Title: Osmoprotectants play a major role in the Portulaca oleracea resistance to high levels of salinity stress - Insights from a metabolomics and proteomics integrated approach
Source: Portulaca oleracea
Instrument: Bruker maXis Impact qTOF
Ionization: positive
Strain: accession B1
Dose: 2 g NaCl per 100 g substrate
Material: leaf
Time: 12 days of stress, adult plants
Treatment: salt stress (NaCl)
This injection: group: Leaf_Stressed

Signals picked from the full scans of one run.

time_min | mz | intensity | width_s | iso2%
0.96 | 383.170 | 2.1e3 | 4 | -
0.96 | 362.100 | 2.0e3 | 3 | -
0.96 | 287.110 | 1.8e3 | 4 | -
0.96 | 457.147 | 1.8e3 | 4 | -
0.96 | 594.253 | 1.6e3 | 3 | -
0.96 | 1152.986 | 1.5e3 | 6 | -
0.96 | 406.207 | 1.5e3 | 3 | -
0.96 | 418.208 | 1.5e3 | 4 | -
0.96 | 538.217 | 1.4e3 | 5 | -
0.96 | 405.156 | 1.3e3 | 3 | -
0.96 | 445.147 | 1.3e3 | 3 | -
0.96 | 448.218 | 1.2e3 | 4 | -
0.96 | 775.348 | 1.2e3 | 2 | -
0.96 | 1151.985 | 1.1e3 | 5 | -
0.96 | 383.111 | 1.1e3 | 3 | -
0.96 | 353.085 | 1.1e3 | 3 | -
0.96 | 404.227 | 1.0e3 | 3 | -
0.96 | 1157.977 | 1.0e3 | 3 | -
0.96 | 459.162 | 1.0e3 | 2 | -
0.96 | 417.110 | 9.7e2 | 3 | -
0.96 | 1332.088 | 9.4e2 | 3 | -
0.96 | 868.986 | 9.3e2 | 3 | -
0.96 | 471.163 | 9.2e2 | 3 | -
0.96 | 455.132 | 9.1e2 | 4 | -
0.96 | 714.317 | 9.1e2 | 2 | -
0.96 | 327.127 | 8.4e2 | 3 | -
0.96 | 321.138 | 8.4e2 | 2 | -
0.96 | 349.144 | 8.2e2 | 2 | -
0.97 | 389.155 | 2.2e3 | 2 | -
0.97 | 303.085 | 2.0e3 | 4 | -
0.97 | 692.384 | 1.8e3 | 6 | -
0.97 | 374.146 | 1.8e3 | 5 | -
0.97 | 401.179 | 1.8e3 | 4 | -
0.97 | 443.168 | 1.8e3 | 3 | -
0.97 | 469.148 | 1.7e3 | 3 | -
0.97 | 1003.068 | 1.6e3 | 9 | -
0.97 | 487.195 | 1.6e3 | 4 | -
0.97 | 391.150 | 1.4e3 | 5 | -
0.97 | 431.241 | 1.4e3 | 11 | -
0.97 | 347.132 | 1.4e3 | 3 | -
0.97 | 361.138 | 1.3e3 | 4 | -
0.97 | 359.168 | 1.2e3 | 4 | -
0.97 | 1157.646 | 1.2e3 | 3 | -
0.97 | 377.132 | 1.1e3 | 4 | -
0.97 | 999.064 | 1.1e3 | 5 | -
0.97 | 683.309 | 1.0e3 | 3 | -
0.97 | 395.165 | 1.0e3 | 2 | -
0.97 | 662.374 | 9.4e2 | 2 | -
0.97 | 393.114 | 9.2e2 | 2 | -
0.97 | 419.189 | 9.2e2 | 3 | -
0.97 | 1158.316 | 8.9e2 | 3 | -
0.98 | 488.286 | 2.4e3 | 3 | -
0.98 | 394.162 | 2.3e3 | 3 | -
0.98 | 387.142 | 2.1e3 | 4 | -
0.98 | 388.160 | 2.1e3 | 3 | -
0.98 | 331.129 | 1.9e3 | 5 | -
0.98 | 429.108 | 1.7e3 | 3 | -
0.98 | 363.155 | 1.7e3 | 4 | -
0.98 | 308.221 | 1.5e3 | 3 | -
0.98 | 455.194 | 1.4e3 | 4 | -
0.98 | 681.343 | 1.3e3 | 4 | -
0.98 | 471.220 | 1.3e3 | 5 | -
0.98 | 409.091 | 1.2e3 | 2 | -
0.98 | 423.162 | 1.2e3 | 5 | -
0.98 | 524.203 | 1.1e3 | 3 | -
0.98 | 667.328 | 1.0e3 | 4 | -
0.98 | 1337.089 | 9.4e2 | 3 | -
0.98 | 385.181 | 9.0e2 | 4 | -
0.98 | 308.190 | 8.4e2 | 5 | -
0.98 | 343.128 | 2.3e3 | 3 | -
0.98 | 364.209 | 2.2e3 | 5 | -
0.98 | 375.153 | 2.1e3 | 3 | -
0.98 | 326.160 | 2.0e3 | 3 | -
0.98 | 385.133 | 1.9e3 | 4 | -
0.98 | 314.139 | 1.4e3 | 4 | -
0.98 | 384.176 | 1.2e3 | 4 | -
0.98 | 387.201 | 1.2e3 | 7 | -
0.98 | 510.268 | 1.2e3 | 4 | -
0.98 | 706.399 | 1.1e3 | 4 | -
0.98 | 1146.994 | 9.7e2 | 5 | -
0.98 | 806.452 | 9.0e2 | 6 | -
0.98 | 999.817 | 8.9e2 | 3 | -
0.98 | 539.223 | 8.5e2 | 2 | -
0.99 | 531.351 | 1.8e3 | 3 | -
0.99 | 441.247 | 1.8e3 | 4 | -
0.99 | 393.188 | 1.7e3 | 5 | -
0.99 | 322.915 | 1.6e3 | 15 | -
0.99 | 457.219 | 1.5e3 | 2 | -
0.99 | 306.205 | 1.4e3 | 3 | -
0.99 | 1002.818 | 1.3e3 | 7 | -
0.99 | 1002.567 | 1.0e3 | 4 | -
0.99 | 797.578 | 8.6e2 | 4 | -
0.99 | 395.203 | 8.6e2 | 4 | -
1.00 | 439.231 | 1.5e3 | 3 | -
1.00 | 321.189 | 1.2e3 | 2 | -
1.00 | 400.152 | 1.1e3 | 2 | -
1.00 | 854.995 | 1.0e3 | 2 | -
1.00 | 807.411 | 9.8e2 | 2 | -
1.00 | 779.418 | 9.6e2 | 9 | -
1.00 | 569.295 | 9.4e2 | 3 | -
1.00 | 673.408 | 9.3e2 | 9 | -
1.00 | 473.226 | 9.3e2 | 4 | -
1.00 | 788.438 | 8.6e2 | 5 | -
1.01 | 342.228 | 1.9e3 | 5 | -
1.01 | 1139.325 | 1.7e3 | 4 | -
1.01 | 772.447 | 1.5e3 | 7 | -
1.01 | 331.173 | 1.2e3 | 5 | -
1.01 | 795.405 | 1.1e3 | 6 | -
1.01 | 413.214 | 8.8e2 | 6 | -
1.02 | 802.456 | 1.3e3 | 5 | -
1.02 | 839.100 | 8.4e2 | 6 | -
1.03 | 804.473 | 1.2e3 | 5 | -
1.03 | 790.456 | 1.2e3 | 6 | -
1.03 | 777.402 | 1.1e3 | 4 | -
1.03 | 681.496 | 9.8e2 | 7 | -
1.03 | 397.271 | 1.3e3 | 11 | -
1.03 | 689.383 | 1.2e3 | 6 | -
1.03 | 774.462 | 1.2e3 | 10 | -
1.03 | 309.171 | 9.8e2 | 2 | -
1.03 | 810.079 | 8.4e2 | 12 | -
1.04 | 665.404 | 9.9e2 | 4 | -
1.05 | 320.899 | 1.0e3 | 12 | -
1.05 | 294.208 | 8.6e2 | 6 | -
1.05 | 868.120 | 8.2e2 | 8 | -
1.06 | 954.683 | 9.8e2 | 14 | -
1.07 | 436.280 | 1.1e3 | 6 | -
1.08 | 409.274 | 1.8e3 | 5 | -
1.08 | 343.130 | 1.3e3 | 2 | -
1.08 | 896.639 | 1.1e3 | 10 | -
1.08 | 1013.224 | 9.2e2 | 7 | -
1.08 | 432.280 | 8.3e2 | 10 | -
1.09 | 329.005 | 1.5e3 | 11 | -
1.09 | 345.139 | 9.7e2 | 8 | -
1.10 | 295.189 | 1.1e3 | 4 | -
1.10 | 617.419 | 9.7e2 | 6 | -
1.11 | 316.285 | 2.1e3 | 5 | -
1.11 | 331.118 | 1.7e3 | 3 | -
1.11 | 415.212 | 1.5e3 | 3 | -
1.12 | 357.148 | 2.1e3 | 4 | -
1.12 | 904.525 | 2.1e3 | 5 | -
1.12 | 920.523 | 2.0e3 | 5 | -
1.12 | 292.199 | 1.0e3 | 3 | -
1.12 | 926.162 | 8.3e2 | 9 | -
1.13 | 939.492 | 2.2e3 | 4 | -
1.13 | 907.465 | 2.2e3 | 5 | -
1.13 | 925.475 | 1.4e3 | 4 | -
1.13 | 354.283 | 1.1e3 | 3 | -
1.13 | 909.480 | 2.1e3 | 4 | -
1.13 | 808.427 | 1.7e3 | 6 | -
1.13 | 694.400 | 1.2e3 | 3 | -
1.13 | 335.166 | 1.1e3 | 4 | -
1.14 | 902.511 | 1.7e3 | 5 | -
1.14 | 808.177 | 1.7e3 | 5 | -
1.14 | 756.455 | 1.4e3 | 4 | -
1.14 | 489.809 | 1.4e3 | 4 | -
1.14 | 699.355 | 1.1e3 | 4 | -
1.14 | 807.926 | 9.7e2 | 5 | -
1.15 | 431.250 | 1.4e3 | 6 | -
1.15 | 1085.561 | 1.1e3 | 5 | -
1.15 | 1281.719 | 1.1e3 | 12 | -
1.15 | 317.210 | 1.1e3 | 6 | -
1.15 | 393.295 | 1.0e3 | 16 | -
1.15 | 293.284 | 8.2e2 | 13 | -
1.16 | 343.227 | 1.7e3 | 5 | -
1.16 | 340.283 | 1.7e3 | 4 | -
1.16 | 373.253 | 1.4e3 | 5 | -
1.16 | 349.181 | 1.3e3 | 4 | -
1.17 | 1072.236 | 1.3e3 | 6 | -
1.17 | 453.300 | 1.3e3 | 8 | -
1.17 | 475.281 | 1.2e3 | 8 | -
1.17 | 957.034 | 1.1e3 | 9 | -
1.17 | 439.153 | 1.0e3 | 2 | -
1.17 | 371.228 | 1.0e3 | 15 | -
1.17 | 1277.380 | 1.0e3 | 9 | -
1.17 | 808.679 | 8.6e2 | 6 | -
1.18 | 343.296 | 1.6e3 | 2 | -
1.18 | 363.312 | 1.2e3 | 5 | -
1.18 | 1043.832 | 1.1e3 | 6 | -
1.18 | 309.207 | 1.1e3 | 10 | -
1.18 | 941.503 | 1.1e3 | 4 | -
1.18 | 512.414 | 1.0e3 | 10 | -
1.18 | 790.494 | 9.1e2 | 2 | -
1.18 | 655.396 | 8.8e2 | 9 | -
1.18 | 377.326 | 8.6e2 | 8 | -
1.18 | 424.364 | 8.5e2 | 5 | -
1.18 | 1275.708 | 1.7e3 | 7 | -
1.18 | 957.285 | 1.5e3 | 9 | -
1.18 | 1277.047 | 1.4e3 | 8 | -
1.19 | 779.403 | 2.0e3 | 4 | -
1.19 | 298.275 | 1.1e3 | 4 | -
1.19 | 338.267 | 1.1e3 | 3 | -
1.19 | 468.390 | 1.1e3 | 13 | -
1.19 | 1282.388 | 1.1e3 | 7 | -
1.19 | 325.236 | 1.0e3 | 2 | -
1.20 | 293.211 | 2.4e3 | 11 | -
1.20 | 634.418 | 1.2e3 | 10 | -
1.20 | 671.373 | 1.2e3 | 8 | -
1.21 | 1018.562 | 2.4e3 | 5 | -
1.21 | 307.225 | 1.7e3 | 4 | -
1.21 | 1363.422 | 1.6e3 | 6 | -
1.21 | 1018.310 | 1.0e3 | 7 | -
1.21 | 561.378 | 9.5e2 | 5 | -
1.21 | 294.210 | 9.5e2 | 4 | -
1.22 | 1019.314 | 1.4e3 | 6 | -
1.22 | 815.252 | 1.3e3 | 4 | -
1.22 | 457.265 | 1.0e3 | 4 | -
1.22 | 1024.558 | 9.1e2 | 5 | -
1.22 | 1368.762 | 8.5e2 | 5 | -
1.22 | 519.328 | 8.5e2 | 5 | -
1.23 | 1023.069 | 2.3e3 | 5 | -
1.23 | 1022.818 | 1.9e3 | 6 | -
1.23 | 726.435 | 1.2e3 | 5 | -
1.23 | 1043.583 | 1.1e3 | 5 | -
1.23 | 308.193 | 1.0e3 | 3 | -
1.23 | 705.419 | 1.0e3 | 4 | -
1.23 | 815.451 | 1.0e3 | 6 | -
1.23 | 815.652 | 1.4e3 | 3 | -
1.23 | 1019.566 | 1.0e3 | 5 | -
1.23 | 723.432 | 8.8e2 | 6 | -
1.23 | 778.233 | 8.4e2 | 14 | -
1.23 | 296.259 | 8.4e2 | 7 | -
1.24 | 1018.812 | 2.4e3 | 5 | -
1.24 | 518.326 | 1.7e3 | 6 | -
1.24 | 815.049 | 1.2e3 | 3 | -
1.25 | 888.530 | 1.8e3 | 4 | -
1.25 | 295.226 | 1.8e3 | 6 | -
1.25 | 831.868 | 1.3e3 | 9 | -
1.25 | 695.392 | 1.3e3 | 2 | -
1.25 | 674.463 | 1.3e3 | 4 | -
1.25 | 1385.441 | 9.4e2 | 6 | -
1.25 | 800.513 | 9.2e2 | 4 | -
1.25 | 526.432 | 8.9e2 | 12 | -
1.26 | 832.471 | 1.4e3 | 6 | -
1.26 | 893.486 | 1.2e3 | 3 | -
1.26 | 781.413 | 1.0e3 | 4 | -
1.26 | 1222.991 | 9.5e2 | 18 | -
1.27 | 1040.336 | 2.3e3 | 8 | -
1.27 | 1039.333 | 1.7e3 | 7 | -
1.27 | 832.268 | 1.6e3 | 5 | -
1.27 | 349.234 | 1.4e3 | 3 | -
1.27 | 832.068 | 1.4e3 | 6 | -
1.27 | 795.430 | 1.4e3 | 7 | -
1.27 | 759.430 | 1.1e3 | 6 | -
1.27 | 664.464 | 9.5e2 | 2 | -
1.28 | 744.485 | 2.2e3 | 8 | -
1.28 | 728.450 | 2.0e3 | 6 | -
1.28 | 1045.579 | 9.9e2 | 4 | -
1.28 | 521.344 | 8.6e2 | 6 | -
1.28 | 355.284 | 1.7e3 | 4 | -
1.28 | 1040.585 | 1.7e3 | 6 | -
1.28 | 555.293 | 1.5e3 | 4 | -
1.28 | 770.461 | 1.2e3 | 4 | -
1.28 | 1387.112 | 1.1e3 | 6 | -
1.28 | 889.535 | 8.7e2 | 4 | -
1.29 | 570.385 | 1.8e3 | 53 | -
1.29 | 411.281 | 1.1e3 | 4 | -
1.29 | 754.472 | 1.1e3 | 3 | -
1.30 | 812.508 | 1.7e3 | 4 | -
1.30 | 373.934 | 8.2e2 | 6 | -
1.31 | 641.418 | 1.9e3 | 6 | -
1.31 | 490.861 | 9.2e2 | 25 | -
1.31 | 658.398 | 9.1e2 | 5 | -
1.32 | 657.393 | 1.3e3 | 9 | -
1.32 | 700.455 | 1.3e3 | 9 | -
1.32 | 471.797 | 1.1e3 | 8 | -
1.32 | 297.878 | 9.5e2 | 22 | -
1.32 | 751.536 | 8.4e2 | 9 | -
1.32 | 604.836 | 8.3e2 | 6 | -
1.33 | 520.340 | 2.4e3 | 6 | -
1.33 | 632.407 | 1.5e3 | 19 | -
1.33 | 447.231 | 1.5e3 | 6 | -
1.33 | 393.297 | 1.2e3 | 5 | -
1.33 | 408.266 | 1.1e3 | 4 | -
1.33 | 733.393 | 1.1e3 | 4 | -
1.33 | 809.576 | 1.0e3 | 28 | -
1.33 | 984.589 | 9.8e2 | 3 | -
1.33 | 406.331 | 9.8e2 | 5 | -
1.33 | 781.059 | 9.4e2 | 3 | -
1.33 | 722.460 | 9.3e2 | 6 | -
1.33 | 739.537 | 8.8e2 | 8 | -
1.34 | 331.217 | 1.9e3 | 3 | -
1.34 | 616.411 | 1.8e3 | 14 | -
1.34 | 763.462 | 1.6e3 | 3 | -
1.34 | 706.465 | 1.0e3 | 5 | -
1.34 | 642.422 | 8.8e2 | 4 | -
1.35 | 349.253 | 9.2e2 | 7 | -
1.35 | 654.330 | 8.6e2 | 5 | -
1.36 | 704.451 | 2.1e3 | 6 | -
1.36 | 655.399 | 8.4e2 | 9 | -
1.37 | 986.605 | 2.0e3 | 5 | -
1.37 | 991.561 | 1.4e3 | 6 | -
1.37 | 671.373 | 1.2e3 | 7 | -
1.37 | 301.217 | 1.1e3 | 4 | -
1.37 | 776.515 | 9.4e2 | 4 | -
1.38 | 315.157 | 1.2e3 | 24 | -
1.38 | 703.472 | 9.3e2 | 4 | -
1.38 | 814.523 | 2.2e3 | 5 | -
1.38 | 730.465 | 1.8e3 | 7 | -
1.38 | 299.258 | 1.3e3 | 10 | -
1.38 | 345.146 | 1.3e3 | 3 | -
1.38 | 840.545 | 1.2e3 | 12 | -
1.38 | 845.499 | 1.0e3 | 14 | -
1.38 | 1222.991 | 9.8e2 | 14 | -
1.38 | 975.564 | 8.9e2 | 4 | -
1.39 | 496.340 | 2.0e3 | 5 | -
1.39 | 367.263 | 1.2e3 | 7 | -
1.39 | 988.618 | 9.3e2 | 4 | -
1.40 | 567.419 | 1.8e3 | 7 | -
1.40 | 780.557 | 1.2e3 | 18 | -
1.40 | 738.478 | 1.2e3 | 3 | -
1.40 | 415.265 | 1.1e3 | 5 | -
1.41 | 702.470 | 1.7e3 | 4 | -
1.41 | 1333.141 | 1.4e3 | 7 | -
1.41 | 520.350 | 1.3e3 | 3 | -
1.41 | 300.897 | 9.3e2 | 9 | -
1.42 | 1332.941 | 1.3e3 | 7 | -
1.42 | 299.222 | 1.1e3 | 3 | -
1.42 | 322.915 | 9.1e2 | 18 | -
1.43 | 1333.342 | 1.4e3 | 7 | -
1.43 | 831.715 | 9.6e2 | 5 | -
1.43 | 1333.741 | 9.2e2 | 6 | -
1.43 | 954.683 | 9.0e2 | 5 | -
1.43 | 582.407 | 8.7e2 | 11 | -
1.43 | 297.879 | 8.2e2 | 16 | -
1.43 | 719.437 | 1.6e3 | 5 | -
1.43 | 522.355 | 1.5e3 | 10 | -
1.43 | 376.271 | 1.4e3 | 6 | -
1.43 | 650.440 | 1.3e3 | 7 | -
1.43 | 1333.542 | 1.3e3 | 6 | -
1.43 | 631.436 | 1.3e3 | 10 | -
1.43 | 641.390 | 1.1e3 | 5 | -
1.43 | 1111.121 | 1.1e3 | 4 | -
1.44 | 1111.285 | 1.3e3 | 3 | -
1.44 | 654.329 | 9.6e2 | 4 | -
1.45 | 714.473 | 1.6e3 | 6 | -
1.45 | 617.417 | 1.0e3 | 24 | -
1.45 | 360.323 | 9.8e2 | 26 | -
1.45 | 587.361 | 9.4e2 | 7 | -
1.46 | 304.895 | 1.6e3 | 53 | -
1.46 | 369.385 | 1.3e3 | 4 | -
1.46 | 512.416 | 9.1e2 | 5 | -
1.47 | 431.240 | 9.6e2 | 15 | -
1.47 | 495.832 | 9.6e2 | 30 | -
1.47 | 604.439 | 9.2e2 | 8 | -
1.47 | 867.621 | 8.9e2 | 2 | -
1.48 | 968.595 | 1.6e3 | 4 | -
1.48 | 570.457 | 1.0e3 | 8 | -
1.48 | 973.552 | 9.5e2 | 4 | -
1.48 | 345.140 | 8.9e2 | 6 | -
1.48 | 790.523 | 2.3e3 | 5 | -
1.48 | 822.536 | 2.0e3 | 6 | -
1.48 | 827.496 | 2.0e3 | 6 | -
1.48 | 337.309 | 1.3e3 | 3 | -
1.48 | 372.885 | 8.8e2 | 7 | -
1.49 | 733.450 | 1.8e3 | 5 | -
1.49 | 678.470 | 1.6e3 | 8 | -
1.49 | 816.538 | 1.3e3 | 5 | -
1.49 | 438.379 | 1.3e3 | 28 | -
1.49 | 636.423 | 1.2e3 | 5 | -
1.49 | 728.490 | 1.1e3 | 10 | -
1.49 | 359.316 | 9.4e2 | 8 | -
1.49 | 549.411 | 8.6e2 | 5 | -
1.50 | 845.481 | 1.8e3 | 6 | -
1.50 | 926.164 | 8.3e2 | 10 | -
1.50 | 744.439 | 8.3e2 | 3 | -
1.51 | 810.528 | 1.3e3 | 7 | -
1.51 | 696.480 | 1.1e3 | 4 | -
1.51 | 526.431 | 1.1e3 | 10 | -
1.51 | 430.912 | 1.1e3 | 8 | -
1.52 | 680.483 | 1.5e3 | 5 | -
1.52 | 745.448 | 8.5e2 | 3 | -
1.53 | 743.436 | 1.7e3 | 6 | -
1.53 | 482.405 | 1.5e3 | 16 | -
1.53 | 402.288 | 1.2e3 | 4 | -
1.53 | 706.498 | 1.2e3 | 3 | -
1.53 | 681.492 | 1.2e3 | 9 | -
1.53 | 732.482 | 9.6e2 | 6 | -
1.53 | 722.511 | 8.6e2 | 13 | -
1.53 | 301.213 | 1.2e3 | 5 | -
1.53 | 297.241 | 1.1e3 | 5 | -
1.53 | 308.194 | 8.6e2 | 7 | -
1.54 | 470.333 | 1.2e3 | 111 | -
1.55 | 315.158 | 1.0e3 | 6 | -
1.55 | 959.965 | 1.0e3 | 45 | -
1.56 | 424.896 | 9.7e2 | 14 | -
1.57 | 313.274 | 1.4e3 | 10 | -
1.58 | 518.368 | 2.1e3 | 4 | -
1.58 | 831.519 | 1.8e3 | 13 | -
1.58 | 331.285 | 1.4e3 | 7 | -
1.58 | 377.327 | 1.1e3 | 11 | -
1.59 | 284.957 | 1.6e3 | 40 | -
1.59 | 524.371 | 1.4e3 | 6 | -
1.59 | 690.471 | 9.8e2 | 4 | -
1.60 | 369.240 | 1.1e3 | 4 | -
1.60 | 604.835 | 1.0e3 | 16 | -
1.61 | 847.500 | 9.2e2 | 6 | -
1.62 | 320.236 | 1.2e3 | 4 | -
1.62 | 827.568 | 1.1e3 | 9 | -
1.62 | 295.226 | 8.3e2 | 5 | -
1.63 | 716.485 | 8.3e2 | 3 | -
